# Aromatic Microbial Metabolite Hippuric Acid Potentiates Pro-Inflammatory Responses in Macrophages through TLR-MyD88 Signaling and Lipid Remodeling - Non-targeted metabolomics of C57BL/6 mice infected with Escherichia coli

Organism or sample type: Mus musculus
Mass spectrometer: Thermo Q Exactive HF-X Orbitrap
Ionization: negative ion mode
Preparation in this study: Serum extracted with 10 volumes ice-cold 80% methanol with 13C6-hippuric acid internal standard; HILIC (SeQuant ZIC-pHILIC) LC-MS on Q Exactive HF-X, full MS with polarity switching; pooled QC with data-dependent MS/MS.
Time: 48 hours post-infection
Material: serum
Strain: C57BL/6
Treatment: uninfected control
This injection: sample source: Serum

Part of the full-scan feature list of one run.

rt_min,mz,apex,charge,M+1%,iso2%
11.11,449.025,2.3e5,-,-,-
11.11,174.285,2.2e5,-,-,-
11.11,175.632,2.1e5,-,-,-
11.13,84.009,4.2e6,-,-,-
11.13,85.029,4.0e6,1,4,-
11.13,156.942,3.6e5,-,-,-
11.13,156.943,3.4e5,-,-,-
11.13,90.971,2.8e5,-,-,-
11.13,173.005,2.6e5,-,-,-
11.13,254.881,2.1e5,-,-,-
11.15,98.956,2.5e6,-,-,-
11.15,191.014,1.1e6,-,-,-
11.15,157.949,4.5e5,-,-,-
11.15,191.013,4.1e5,-,-,-
11.15,407.838,3.1e5,-,-,-
11.17,174.952,1.5e6,-,-,-
11.17,264.943,1.4e6,-,-,-
11.17,174.960,1.0e6,-,-,-
11.17,403.832,2.2e5,-,-,-
11.19,87.009,1.2e6,-,-,-
11.19,191.014,1.1e6,-,-,-
11.19,166.975,9.3e5,-,-,-
11.19,388.953,3.1e5,-,-,-
11.19,194.027,2.4e5,-,-,-
11.19,254.914,2.1e5,-,-,-
11.21,143.108,1.8e6,-,-,-
11.21,422.904,1.3e6,-,-,-
11.21,212.989,8.1e5,-,-,-
11.21,366.984,7.0e5,-,-,-
11.21,147.030,7.0e5,-,-,-
11.21,95.006,5.9e5,-,-,-
11.21,194.922,5.2e5,-,-,-
11.21,132.969,4.9e5,-,-,-
11.21,194.922,4.7e5,-,-,-
11.21,79.957,4.7e5,-,-,-
11.21,92.929,3.3e5,-,-,-
11.21,198.919,2.3e5,-,-,-
11.22,219.175,3.9e6,-,-,-
11.22,246.939,3.3e6,1,8,39
11.22,94.990,2.6e6,-,-,-
11.22,91.022,2.0e6,-,-,-
11.22,448.888,1.9e6,-,-,-
11.22,176.917,1.4e6,-,-,-
11.22,344.907,8.2e5,-,-,-
11.22,106.928,6.6e5,-,-,-
11.22,406.841,6.0e5,-,-,-
11.22,231.000,5.2e5,-,-,-
11.22,202.950,5.1e5,-,-,-
11.22,424.899,4.7e5,-,-,-
11.22,470.858,4.4e5,-,-,-
11.22,624.853,4.4e5,-,-,-
11.22,370.891,4.0e5,-,-,-
11.22,236.935,3.9e5,-,-,-
11.22,426.811,3.6e5,-,-,-
11.22,504.808,3.0e5,-,-,-
11.22,91.921,2.6e5,-,-,-
11.22,394.837,2.3e5,-,-,-
11.22,250.933,2.3e5,-,-,-
11.22,114.996,2.2e5,-,-,-
11.24,195.927,1.4e6,-,-,-
11.24,131.971,9.9e5,-,-,-
11.24,234.940,9.8e5,-,-,-
11.24,89.926,5.0e5,-,-,-
11.24,520.871,4.6e5,-,-,-
11.24,216.909,3.4e5,-,-,-
11.24,294.994,3.4e5,-,-,-
11.24,247.937,3.0e5,-,-,-
11.24,328.844,2.9e5,-,-,-
11.24,132.470,2.7e5,-,-,-
11.24,68.232,2.4e5,-,-,-
11.24,470.870,2.4e5,-,-,-
11.24,240.896,2.2e5,-,-,-
11.24,345.905,2.1e5,-,-,-
11.26,97.959,1.3e6,-,-,-
11.26,191.026,6.0e5,-,-,-
11.26,160.939,5.3e5,-,-,-
11.26,294.894,4.6e5,-,-,-
11.26,217.016,4.2e5,-,-,-
11.26,346.902,3.4e5,-,-,-
11.26,158.925,2.3e5,-,-,-
11.26,392.861,2.3e5,-,-,-
11.26,118.942,2.2e5,-,-,-
11.26,108.924,2.1e5,-,-,-
11.28,90.934,5.7e5,-,-,-
11.28,290.983,4.3e5,-,-,-
11.28,74.994,3.2e5,-,-,-
11.28,191.000,3.1e5,-,-,-
11.28,162.935,2.5e5,-,-,-
11.28,314.881,2.3e5,-,-,-
11.28,290.991,2.2e5,-,-,-
11.30,174.952,1.5e6,-,-,-
11.30,191.024,1.2e6,-,-,-
11.30,194.933,6.3e5,-,-,-
11.30,294.906,3.6e5,-,-,-
11.30,408.836,2.7e5,-,-,-
11.32,174.961,1.4e6,-,-,-
11.34,174.975,4.6e5,-,-,-
11.35,96.969,2.7e6,-,-,-
11.35,157.123,1.9e6,-,-,-
11.37,78.959,3.7e6,-,-,-
11.37,138.020,2.6e6,-,-,-
11.37,205.160,2.1e5,-,-,-
11.39,94.990,2.1e6,-,-,-
11.41,174.952,1.4e6,-,-,-
11.43,96.970,2.3e6,-,-,-
11.43,174.938,4.7e5,-,-,-
11.45,154.966,9.1e5,-,-,-
11.49,175.025,1.2e6,-,-,-
11.49,174.944,2.6e5,-,-,-
11.50,214.937,3.0e6,-,-,-
11.50,138.020,2.5e6,-,-,-
11.50,724.818,3.0e5,-,-,-
11.52,96.960,2.5e6,-,-,-
11.52,91.022,2.1e6,-,-,-
11.52,174.966,2.3e5,-,-,-
11.52,151.040,2.2e5,-,-,-
11.52,350.908,2.2e5,-,-,-
11.54,156.950,2.8e5,-,-,-
11.54,790.833,2.6e5,-,-,-
11.54,205.035,2.6e5,-,-,-
11.56,111.009,2.5e6,-,-,-
11.56,261.008,4.2e5,-,-,-
11.56,902.760,2.4e5,-,-,-
11.56,448.898,2.2e5,-,-,-
11.56,801.822,2.1e5,-,-,-
11.58,96.960,2.1e6,-,-,-
11.58,87.009,4.1e5,-,-,-
11.58,534.871,3.7e5,-,-,-
11.60,78.959,3.4e6,-,-,-
11.60,143.108,1.8e6,-,-,-
11.60,878.815,4.0e5,-,-,-
11.60,174.976,3.5e5,-,-,-
11.60,436.972,2.1e5,-,-,-
11.62,702.850,8.2e5,-,-,-
11.62,87.731,3.0e5,-,-,-
11.62,156.950,2.9e5,-,-,-
11.64,726.796,2.4e6,1,10,-
11.64,358.907,8.4e5,-,-,-
11.64,174.939,4.0e5,-,-,-
11.64,612.759,3.5e5,1,28,47
11.64,87.732,2.4e5,-,-,-
11.65,84.009,4.2e6,-,-,-
11.65,200.953,4.9e5,-,-,-
11.65,305.876,2.3e5,1,32,31
11.67,96.970,2.3e6,-,-,-
11.67,85.030,4.0e5,-,-,-
11.71,111.009,2.5e6,-,-,-
11.71,154.999,3.2e5,-,-,-
11.71,154.966,2.8e5,-,-,-
11.73,138.020,2.6e6,-,-,-
11.73,173.009,2.2e6,1,5,-
11.73,121.029,1.5e6,-,-,-
11.73,174.952,1.2e6,-,-,-
11.73,386.034,9.6e5,1,13,7
11.73,231.992,5.2e5,-,-,-
11.73,343.322,2.3e5,-,-,-
11.75,101.024,7.8e5,-,-,-
11.77,713.840,2.3e5,-,-,-
11.77,343.821,2.1e5,-,-,-
11.79,91.022,2.1e6,-,-,-
11.79,344.320,8.9e5,2,25,-
11.79,724.833,2.4e5,-,-,-
11.80,157.123,1.9e6,-,-,-
11.80,143.108,1.8e6,-,-,-
11.80,115.076,1.3e6,-,-,-
11.80,171.139,8.6e5,-,-,-
11.80,326.846,4.2e5,-,-,-
11.80,357.910,2.3e5,-,-,-
11.82,89.024,9.9e5,-,-,-
11.82,246.992,8.4e5,-,-,-
11.82,527.889,2.8e5,-,-,-
11.82,350.934,2.3e5,-,-,-
11.86,93.035,3.4e6,-,-,-
11.86,156.942,2.8e5,-,-,-
11.86,350.908,2.2e5,-,-,-
11.88,116.929,1.4e6,-,-,-
11.90,156.895,3.5e5,-,-,-
11.90,528.890,2.6e5,-,-,-
11.92,96.970,2.2e6,-,-,-
11.92,143.108,1.8e6,-,-,-
11.92,158.893,2.1e5,-,-,-
11.92,350.931,2.1e5,-,-,-
11.94,219.176,4.0e6,-,-,-
11.94,138.020,2.6e6,-,-,-
11.94,176.961,1.5e6,-,-,-
11.94,101.061,1.3e6,-,-,-
11.94,162.894,6.3e5,-,-,-
11.94,478.801,3.3e5,-,-,-
11.95,86.975,4.0e6,-,-,-
11.95,91.022,2.0e6,-,-,-
11.95,174.952,1.1e6,-,-,-
11.95,159.894,3.9e5,-,-,-
11.97,78.959,2.5e6,-,-,-
11.97,160.893,3.8e5,-,-,-
11.97,164.895,2.5e5,-,-,-
11.97,174.937,2.4e5,-,-,-
12.03,143.108,1.7e6,-,-,-
12.03,80.965,2.2e5,-,-,-
12.12,219.176,4.0e6,-,-,-
12.12,138.020,2.4e6,-,-,-
